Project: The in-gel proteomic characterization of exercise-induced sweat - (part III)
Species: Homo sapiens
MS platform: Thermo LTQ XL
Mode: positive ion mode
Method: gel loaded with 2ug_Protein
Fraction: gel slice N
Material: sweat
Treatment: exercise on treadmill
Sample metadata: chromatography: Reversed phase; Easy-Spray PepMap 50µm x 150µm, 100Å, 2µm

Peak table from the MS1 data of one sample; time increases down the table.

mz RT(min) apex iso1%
838.823 44.71 5.9e3 -
927.317 44.97 1.4e4 134
1112.779 44.97 1.1e4 -
1112.980 44.97 1.1e4 -
1112.580 44.97 6.7e3 -
925.482 44.97 4.2e3 -
920.795 45.11 1.8e4 -
930.982 45.39 1.0e4 -
928.150 45.53 1.2e4 -
358.065 45.53 3.5e3 -
837.668 45.53 2.9e3 -
1113.779 45.53 2.8e3 -
1113.380 45.67 8.4e3 -
434.881 45.67 3.1e3 -
889.230 45.67 1.8e3 -
392.992 45.89 7.6e3 -
394.300 45.89 1.4e3 -
371.010 46.03 2.7e3 -
741.192 46.26 2.0e3 -
925.452 46.46 1.2e4 97
908.556 46.50 9.8e3 -
519.137 46.50 8.1e3 51
929.981 46.50 5.6e3 -
563.073 46.56 3.1e3 -
593.156 46.56 2.8e3 -
394.346 46.56 2.3e3 -
362.156 46.80 6.3e3 -
598.298 46.80 4.3e3 -
988.817 46.80 3.1e3 -
502.978 46.86 4.8e3 -
815.212 46.86 3.7e3 -
677.854 46.86 3.4e3 -
419.994 46.86 2.3e3 -
521.133 46.86 1.7e3 -
1116.173 46.99 3.9e3 -
927.984 46.99 3.3e3 -
838.976 47.04 2.5e3 -
927.316 47.15 2.6e3 -
394.300 47.18 2.0e3 -
684.202 47.18 1.9e3 -
506.103 47.43 3.2e3 -
891.230 47.43 2.3e3 -
447.292 47.48 1.5e4 24
677.353 47.48 4.0e3 -
1112.975 47.48 3.9e3 -
1113.178 47.48 3.8e3 -
373.097 47.48 3.5e3 -
741.193 47.48 2.7e3 -
930.483 47.48 2.7e3 -
425.310 47.48 2.5e3 -
802.490 47.56 1.4e4 -
1116.377 47.56 2.9e3 -
392.992 47.65 2.3e3 -
815.212 47.65 2.0e3 -
814.919 47.72 1.9e4 73
1050.581 47.72 1.6e4 46
922.523 47.72 9.6e3 -
1160.569 47.72 2.9e3 -
930.315 47.85 2.7e3 -
382.044 47.85 2.5e3 -
890.232 47.85 2.0e3 -
1116.176 47.89 2.6e3 -
988.484 47.89 2.6e3 -
741.194 47.96 2.2e3 -
677.855 48.02 3.9e3 -
358.065 48.02 3.4e3 -
436.194 48.02 1.9e3 -
802.406 48.02 1.4e3 -
367.992 48.11 3.7e3 -
930.484 48.15 3.5e3 -
890.477 48.21 1.0e4 158
652.144 48.21 3.2e3 -
1097.889 48.29 1.4e4 -
930.650 48.29 2.6e3 -
890.233 48.47 2.2e3 -
357.049 48.47 2.0e3 -
420.991 48.50 1.8e3 -
817.214 48.50 1.3e3 -
817.401 48.60 8.9e3 97
741.193 49.00 2.2e3 -
382.044 49.06 1.7e3 -
815.212 49.18 2.7e3 -
506.103 49.18 2.1e3 -
483.932 49.19 1.9e3 -
394.300 49.22 1.8e3 -
1177.661 49.29 3.0e3 -
394.346 49.29 1.9e3 -
491.052 49.35 3.1e3 -
432.084 49.35 2.9e3 -
363.177 49.35 2.9e3 -
927.986 49.35 2.0e3 -
771.731 49.38 6.5e3 -
956.566 49.38 3.7e3 -
816.213 49.38 3.2e3 -
889.231 49.38 2.7e3 -
399.346 49.38 2.6e3 -
891.228 49.39 1.8e3 -
885.481 49.41 3.4e3 -
520.137 49.41 3.1e3 -
443.140 49.41 1.7e3 -
